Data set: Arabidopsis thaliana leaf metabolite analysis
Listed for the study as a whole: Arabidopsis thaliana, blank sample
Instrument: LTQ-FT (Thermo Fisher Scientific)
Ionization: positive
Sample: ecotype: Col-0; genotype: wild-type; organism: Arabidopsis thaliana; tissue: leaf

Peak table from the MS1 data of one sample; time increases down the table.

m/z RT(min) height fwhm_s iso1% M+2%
311.001 20.05 6.4e3 5 - -
249.206 20.07 1.8e4 5 - -
376.042 20.07 1.1e4 7 - -
277.166 20.10 3.2e4 8 - -
540.612 20.11 1.3e4 13 - -
376.031 20.15 7.6e3 10 - -
309.004 20.16 1.2e4 9 - -
810.888 20.16 6.2e3 8 - -
1102.648 20.18 7.3e3 10 - -
271.188 20.19 1.3e4 53 - -
236.184 20.21 2.5e4 17 - -
235.178 20.21 1.6e4 27 - -
611.286 20.21 1.2e4 5 - -
378.040 20.22 7.2e3 6 - -
376.042 20.25 1.3e4 19 - -
610.294 20.27 7.7e3 5 - -
236.184 20.28 2.0e4 6 - -
311.997 20.28 1.5e4 4 - -
609.264 20.31 7.7e3 11 - -
412.486 20.36 3.0e4 6 - -
549.645 20.36 3.0e4 6 70 -
412.737 20.37 3.5e4 4 - -
236.184 20.37 2.0e4 7 - -
311.995 20.39 2.2e4 40 - -
1101.645 20.39 7.1e3 5 - -
249.206 20.42 2.3e4 16 - -
953.414 20.47 1.3e4 6 - -
810.387 20.50 8.2e3 10 - -
309.004 20.54 1.3e4 15 - -
308.003 20.62 1.2e4 17 - -
311.001 20.66 1.0e4 7 - -
609.264 20.66 9.6e3 12 - -
540.612 20.68 1.5e4 11 - -
271.188 20.70 1.3e4 5 - -
377.041 20.71 1.6e4 6 - -
573.324 20.74 2.1e4 6 - -
376.041 20.74 1.5e4 31 - -
378.039 20.74 1.3e4 15 - -
430.245 20.76 2.3e4 6 - -
430.496 20.76 1.6e4 6 - -
